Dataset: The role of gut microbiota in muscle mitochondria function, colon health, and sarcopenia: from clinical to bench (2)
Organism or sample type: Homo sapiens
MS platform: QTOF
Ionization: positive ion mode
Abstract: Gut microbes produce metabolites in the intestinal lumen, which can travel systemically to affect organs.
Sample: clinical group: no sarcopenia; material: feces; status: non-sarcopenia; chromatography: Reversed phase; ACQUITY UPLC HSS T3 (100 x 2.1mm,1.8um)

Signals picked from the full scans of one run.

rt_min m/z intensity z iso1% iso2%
0.84 85.1 7.8e3 - - -
0.84 72.1 6.4e3 - - -
0.84 113.1 6.0e3 - - -
0.85 160.1 1.0e5 1 5 -
0.85 131.1 1.3e4 - - -
0.85 230.2 4.2e3 - - -
0.85 84.1 3.8e3 - - -
0.85 186.1 2.5e3 - - -
0.85 173.2 2.9e3 1 11 -
0.86 241.0 4.5e3 - - -
0.88 131.1 4.0e3 - - -
0.89 239.0 8.5e4 1 12 15
0.89 161.0 2.2e4 1 10 13
0.89 381.0 8.2e3 1 36 -
0.89 397.0 4.5e3 1 21 24
0.89 383.0 2.9e3 1 24 20
0.89 303.0 2.8e3 1 32 -
0.90 145.2 5.2e5 1 6 -
0.90 86.1 1.7e5 1 3 -
0.90 255.0 6.1e4 1 5 6
0.90 177.0 3.9e4 1 3 -
0.90 90.0 8.7e3 - - -
0.90 82.5 3.7e3 - - -
0.90 319.0 3.3e3 1 21 21
0.90 121.5 2.9e3 - - -
0.90 130.0 2.5e3 - - -
0.90 129.0 8.2e3 - - -
0.90 131.2 8.1e3 - - -
0.91 188.2 1.7e4 1 7 -
0.92 202.2 8.7e3 - - -
0.92 287.2 3.3e3 1 16 -
0.93 101.0 3.7e3 - - -
0.94 72.1 1.3e4 1 7 -
0.94 213.1 2.5e3 - - -
0.94 59.0 2.5e3 - - -
0.95 98.0 9.3e3 1 11 17
0.95 132.1 7.3e3 1 6 -
0.95 137.0 3.9e3 - - -
0.95 161.1 3.4e3 - - -
0.95 90.5 2.9e3 1 14 -
0.95 143.1 2.5e3 - - -
0.95 79.0 3.8e5 1 1 3
0.95 216.2 4.8e3 - - -
0.95 64.0 2.5e3 - - -
0.96 252.0 4.2e3 1 10 -
0.98 322.2 6.1e3 - - -
0.98 295.2 5.9e3 1 11 29
0.99 130.1 1.2e6 1 3 -
0.99 71.1 3.8e4 - - -
0.99 88.1 2.4e4 1 3 -
0.99 85.1 2.3e4 - - -
0.99 113.1 1.6e4 - - -
0.99 68.0 3.4e3 - - -
0.99 261.2 3.1e3 - - -
1.00 160.1 2.8e4 - - -
1.00 265.1 2.7e3 - - -
1.00 146.2 5.2e3 1 9 -
1.00 179.1 3.7e3 - - -
1.02 145.1 1.7e4 1 7 3
1.03 86.1 3.0e5 1 3 -
1.03 146.2 4.3e3 - - -
1.03 149.1 2.9e3 - - -
1.04 145.1 1.5e4 - - -
1.07 139.1 5.7e3 - - -
1.08 187.2 5.2e4 1 7 -
1.09 230.2 2.0e4 1 8 -
1.10 121.1 1.1e4 - - -
1.10 173.2 3.9e4 1 7 2
1.11 922.0 1.7e5 1 10 -
1.11 209.1 2.5e3 - - -
1.12 124.0 1.9e4 - - -
1.12 210.1 8.4e3 1 13 28
1.12 112.1 4.5e3 - - -
1.13 137.0 3.0e4 1 4 -
1.13 132.1 2.5e4 1 3 -
1.13 182.1 5.1e3 1 12 8
1.13 200.1 4.4e3 1 10 -
1.13 136.1 4.0e3 - - -
1.13 269.1 3.1e3 1 24 -
1.13 250.1 2.8e3 1 17 -
1.14 124.0 1.5e4 - - -
1.14 145.1 6.3e3 1 4 -
1.14 299.2 4.1e3 - - -
1.15 239.1 3.1e3 - - -
1.15 165.1 3.0e3 - - -
1.16 246.1 2.8e3 - - -
1.16 252.0 2.6e3 1 13 -
1.17 153.0 1.8e4 1 6 2
1.17 239.1 1.2e4 1 11 -
1.17 190.1 4.9e3 1 9 -
1.17 142.1 3.6e3 - - -
1.17 97.0 3.2e3 - - -
1.17 170.1 2.6e3 - - -
1.18 125.0 6.1e3 - - -
1.19 159.1 1.3e5 1 6 -
1.20 86.1 1.2e5 - - -
1.20 132.1 8.9e4 1 4 -
1.20 230.1 2.9e3 - - -
1.20 233.1 2.7e3 - - -
1.21 99.0 2.4e4 - - -
